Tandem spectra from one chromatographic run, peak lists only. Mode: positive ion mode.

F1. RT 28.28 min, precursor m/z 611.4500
Peak m/z | intensity
---: | ---:
356.0692 | 999
355.0688 | 679
309.2780 | 452
221.0838 | 213
213.1479 | 190
199.1322 | 169
299.0605 | 143
300.0617 | 129
285.0088 | 123
239.0938 | 116
416.0359 | 111
149.0446 | 96
222.0844 | 95
286.0094 | 82
281.0520 | 80
282.0498 | 79
240.0950 | 60
401.9832 | 58
415.0336 | 50
490.0551 | 50
133.0859 | 46
419.9929 | 43
418.9924 | 39
376.3087 | 35
109.1013 | 32

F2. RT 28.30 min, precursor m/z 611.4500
Peak m/z | intensity
---: | ---:
594.6693 | 999
356.2521 | 319
355.2701 | 253
587.0408 | 92
593.7932 | 58
595.5822 | 55
571.1537 | 47
357.2285 | 47
579.7122 | 35
578.3343 | 33
553.7879 | 32

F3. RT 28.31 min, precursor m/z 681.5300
Peak m/z | intensity
---: | ---:
594.6838 | 999
673.2898 | 304
547.2629 | 61
663.6479 | 51
595.5744 | 36
623.6463 | 33
593.7911 | 33

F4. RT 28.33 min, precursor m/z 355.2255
Peak m/z | intensity
---: | ---:
299.2823 | 999
115.1521 | 116
338.4021 | 109
175.2061 | 83
269.3187 | 80
313.3749 | 62
300.1337 | 56
295.3172 | 43
318.3710 | 42
165.1984 | 39
185.0323 | 38
176.1718 | 37
171.1291 | 35
267.3124 | 32
273.2671 | 30

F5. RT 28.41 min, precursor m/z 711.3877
Peak m/z | intensity
---: | ---:
653.5737 | 999
595.6272 | 662
693.7014 | 273
596.6513 | 185
694.5353 | 119
674.9011 | 105
651.6139 | 104
594.6667 | 96
692.8712 | 85
637.7321 | 75
675.8096 | 68
613.7974 | 63
612.8461 | 58
652.7334 | 54
655.7557 | 47
654.4612 | 43
567.7950 | 42
650.6642 | 39
648.0608 | 38
427.3952 | 38
667.9718 | 38
433.0944 | 37
665.7050 | 36
505.6870 | 34
255.3050 | 33
686.4595 | 31
626.7304 | 31
673.9463 | 30

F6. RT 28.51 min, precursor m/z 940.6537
Peak m/z | intensity
---: | ---:
227.2511 | 999
566.3467 | 708
923.8102 | 401
199.1995 | 372
584.2783 | 59
922.7656 | 57
459.4648 | 50
340.0920 | 47
487.5871 | 44
199.8074 | 41
331.3568 | 36

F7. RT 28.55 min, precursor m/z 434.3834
Peak m/z | intensity
---: | ---:
417.5088 | 999
323.2361 | 53
374.6533 | 48
150.9512 | 37
137.1514 | 33
377.6596 | 31

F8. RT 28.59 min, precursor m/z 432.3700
Peak m/z | intensity
---: | ---:
311.2933 | 999
133.0860 | 602
98.9840 | 594
309.2789 | 493
313.2997 | 322
414.3374 | 276
281.2461 | 251
362.0257 | 197
177.1120 | 168
149.0594 | 168
210.9480 | 153
414.0780 | 148
208.9518 | 146
361.0248 | 144
106.9153 | 140
312.2969 | 121
154.9288 | 117
294.8584 | 114
198.0851 | 112
315.9364 | 103
103.0450 | 103

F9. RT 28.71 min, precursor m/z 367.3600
Peak m/z | intensity
---: | ---:
151.1942 | 999
123.1543 | 766
165.2040 | 632
137.1539 | 550
309.3597 | 198
127.1065 | 194
167.1881 | 173
163.2146 | 161
181.2257 | 153
265.2558 | 136
325.3214 | 103

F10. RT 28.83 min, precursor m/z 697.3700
Peak m/z | intensity
---: | ---:
637.3035 | 999
102.1277 | 517
599.4997 | 261
577.5175 | 255
103.1310 | 109
171.1378 | 77
120.9657 | 74
640.3885 | 53
556.3268 | 52
525.1823 | 49
612.3844 | 44
594.3700 | 42
133.0851 | 39
538.3184 | 34
315.2277 | 34
311.2936 | 33
283.2632 | 32

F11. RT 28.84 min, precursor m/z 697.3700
Peak m/z | intensity
---: | ---:
637.5459 | 999
599.7125 | 183
638.5842 | 163
640.5898 | 97
679.7151 | 92
678.7795 | 80
594.5941 | 54
639.5983 | 53
641.5560 | 52
595.6099 | 46
654.5515 | 36
680.7590 | 31
626.1108 | 31

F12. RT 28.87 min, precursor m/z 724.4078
Peak m/z | intensity
---: | ---:
625.7437 | 999
706.7307 | 658
626.7445 | 440
707.7393 | 336
706.0814 | 320
639.5004 | 311
599.8281 | 205
681.7510 | 187
715.5078 | 148
663.7899 | 143
665.5884 | 135
594.6167 | 112
666.7112 | 110
661.5389 | 103
688.4711 | 99
600.7743 | 97
692.7443 | 95
641.7477 | 95
603.8553 | 88
680.7566 | 87
604.9319 | 81
642.7572 | 79
602.8785 | 77
664.8527 | 77
637.6902 | 76
621.6862 | 70
691.8962 | 65
643.7904 | 64

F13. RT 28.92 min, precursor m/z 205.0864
Peak m/z | intensity
---: | ---:
163.2030 | 999
135.1433 | 790
187.2389 | 412
109.1434 | 112
133.8943 | 55
72.8824 | 42
164.0820 | 37

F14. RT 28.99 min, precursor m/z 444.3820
Peak m/z | intensity
---: | ---:
427.4379 | 999
388.4291 | 779
384.4112 | 497
354.3737 | 369
399.4831 | 303
387.4339 | 272
223.2254 | 250
224.2631 | 226
381.3091 | 204
385.4210 | 184
359.2178 | 158
425.3387 | 140
412.0856 | 115
400.4657 | 104
356.4210 | 89
428.0850 | 85
206.2564 | 85
339.3748 | 82
410.6710 | 78
328.7333 | 77
297.2548 | 63
363.6901 | 62
389.6884 | 54
409.3914 | 52
429.0959 | 50
382.4702 | 48
109.0863 | 48
271.3130 | 47

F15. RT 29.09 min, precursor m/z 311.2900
Peak m/z | intensity
---: | ---:
165.1946 | 999
149.1680 | 890
213.2525 | 827
227.1746 | 678
255.2674 | 478
166.0225 | 324
212.1731 | 303
283.3021 | 272
197.2478 | 253
223.1815 | 250
214.2495 | 184
207.1782 | 182

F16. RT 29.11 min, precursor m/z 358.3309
Peak m/z | intensity
---: | ---:
340.3841 | 999
341.3738 | 323
313.3497 | 111
74.1070 | 108
298.3712 | 52
295.3656 | 39
302.3528 | 33
189.2288 | 31
246.2905 | 31

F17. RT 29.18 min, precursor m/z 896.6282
Peak m/z | intensity
---: | ---:
227.2516 | 999
199.2097 | 550
879.8511 | 336
878.6010 | 47
459.4235 | 42
487.5370 | 33

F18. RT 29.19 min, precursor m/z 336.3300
Peak m/z | intensity
---: | ---:
178.2309 | 999
205.0997 | 503
189.2028 | 272
293.7062 | 229
278.3293 | 200

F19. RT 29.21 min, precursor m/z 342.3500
Peak m/z | intensity
---: | ---:
309.8759 | 999
285.2987 | 824
279.3106 | 631
313.1255 | 537
138.1047 | 505
135.1528 | 413
83.1186 | 405
122.1200 | 389
128.1436 | 383
287.2360 | 360
258.2905 | 348

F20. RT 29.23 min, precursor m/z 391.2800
Peak m/z | intensity
---: | ---:
279.2504 | 999
373.4546 | 908
149.0749 | 755
261.1190 | 310
167.1346 | 240
251.0677 | 162
374.1548 | 145
71.1036 | 129
349.3723 | 63
331.2319 | 60
151.1325 | 54
327.7365 | 35
221.1576 | 35
149.9111 | 33

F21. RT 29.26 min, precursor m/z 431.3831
Peak m/z | intensity
---: | ---:
244.1981 | 999
173.2140 | 170
227.2670 | 167
413.5005 | 144
244.8730 | 112
226.2255 | 111
163.2032 | 105
211.2487 | 62
175.2075 | 47
272.2938 | 41
386.4745 | 41
191.2188 | 37
343.2355 | 37
321.1261 | 31

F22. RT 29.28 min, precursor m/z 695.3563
Peak m/z | intensity
---: | ---:
597.8183 | 999
677.7687 | 964
676.9811 | 718
639.5969 | 488
635.7521 | 478
594.7217 | 262
621.7474 | 236
610.2359 | 234
659.9024 | 230
678.7009 | 226
651.7512 | 205
638.6649 | 200
575.7479 | 198
649.8445 | 190
571.6339 | 181
637.6422 | 166
593.9838 | 140
636.7824 | 140
592.6028 | 127
608.7362 | 123
561.6959 | 113
686.1794 | 106
569.6818 | 105
533.5113 | 99
619.6642 | 97
565.7372 | 95
583.7557 | 92
337.9323 | 91

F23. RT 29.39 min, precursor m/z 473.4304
Peak m/z | intensity
---: | ---:
417.4259 | 999
456.5182 | 634
237.1929 | 163
413.4698 | 124
429.5062 | 121
427.5044 | 120
347.4022 | 119
441.5385 | 103
437.7071 | 95
431.4732 | 95
454.6922 | 92
399.4533 | 86
389.4606 | 77
414.4273 | 72
361.4024 | 69
418.4558 | 65
165.1700 | 59
352.3976 | 58
457.5081 | 51
453.9980 | 50
416.4304 | 47
245.2657 | 47
243.7436 | 43
388.4481 | 43
329.3484 | 43
462.5295 | 41

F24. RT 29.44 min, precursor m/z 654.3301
Peak m/z | intensity
---: | ---:
637.6082 | 999
636.4644 | 493
598.4230 | 304
645.7738 | 255
596.6289 | 232
609.6942 | 232
597.6094 | 224
582.6639 | 198
619.7114 | 161
569.6676 | 110
608.7191 | 103
542.7332 | 93
567.6600 | 90
622.7074 | 87
618.5605 | 87
645.0737 | 81
591.7266 | 81
522.5085 | 69
576.9026 | 66
551.7714 | 61
624.5590 | 61
420.5024 | 56
450.5021 | 56
414.4246 | 56
610.4656 | 54
593.6907 | 52
621.7820 | 49
564.1377 | 48

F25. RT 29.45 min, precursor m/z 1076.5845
Peak m/z | intensity
---: | ---:
1059.8832 | 999
1041.7910 | 302
909.8208 | 288
759.6718 | 193
741.6106 | 166
625.6712 | 143
1059.2555 | 133
1003.8408 | 109
609.5985 | 82
341.3602 | 81
755.7031 | 80
947.9414 | 62
775.7404 | 62
325.3593 | 48
985.7798 | 39
703.6084 | 39
327.3098 | 38
853.7975 | 36
569.4602 | 35

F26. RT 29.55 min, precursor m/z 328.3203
Peak m/z | intensity
---: | ---:
310.3098 | 999
311.2936 | 373
156.1743 | 155
212.2366 | 142
298.3098 | 127
282.3145 | 109
300.3251 | 73
97.1010 | 68
95.0854 | 56
267.2676 | 42
109.1009 | 38
184.1689 | 36
111.1165 | 33

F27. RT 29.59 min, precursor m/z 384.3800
Peak m/z | intensity
---: | ---:
103.0966 | 999
336.7671 | 521
328.3818 | 489
338.4160 | 380
348.3952 | 291
299.1700 | 234
285.7456 | 218
342.3414 | 188
353.4380 | 184
335.2001 | 182
302.3263 | 163
298.0418 | 129
357.7616 | 129
114.1289 | 108
369.1902 | 97
327.2441 | 87
252.3117 | 84

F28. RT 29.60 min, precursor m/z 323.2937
Peak m/z | intensity
---: | ---:
109.1010 | 999
123.1165 | 883
113.0595 | 746
95.0854 | 744
137.1320 | 718
323.2912 | 609
151.1477 | 569
155.1063 | 389
305.2833 | 388
165.1633 | 319
97.1010 | 309
111.1166 | 291
123.0802 | 289
127.0750 | 282
277.2882 | 259
141.0907 | 253
179.1791 | 232
183.1373 | 232
137.0957 | 230
165.1269 | 202
151.1112 | 200
169.1219 | 199
179.1427 | 192
197.1532 | 179
221.1895 | 172
193.1946 | 167
287.2724 | 163
294.3147 | 154

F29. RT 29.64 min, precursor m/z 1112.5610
Peak m/z | intensity
---: | ---:
1096.3069 | 999
1058.5020 | 580
1026.0532 | 406
625.6573 | 349
1076.9644 | 342
795.6464 | 262
685.7583 | 256
518.4572 | 250
633.0643 | 245
921.9829 | 245
1027.6549 | 227
1044.4939 | 213
1006.9119 | 205
1049.8722 | 198
657.8911 | 191
1064.0107 | 182
985.3573 | 154
485.7058 | 153
903.6461 | 140
312.7906 | 137
856.1522 | 134
574.3724 | 132
619.7939 | 128
854.8907 | 127
942.9011 | 126
920.7488 | 124
684.6530 | 122
1062.7274 | 120

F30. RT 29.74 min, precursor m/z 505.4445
Peak m/z | intensity
---: | ---:
393.4377 | 999
281.2645 | 250
351.4346 | 48
487.5921 | 46

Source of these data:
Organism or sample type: Homo sapiens
MS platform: LTQ Orbitrap Velos
Time: 36 h
Treatment: icMERS-CoV infection
Material: primary human airway epithelial cells
Method: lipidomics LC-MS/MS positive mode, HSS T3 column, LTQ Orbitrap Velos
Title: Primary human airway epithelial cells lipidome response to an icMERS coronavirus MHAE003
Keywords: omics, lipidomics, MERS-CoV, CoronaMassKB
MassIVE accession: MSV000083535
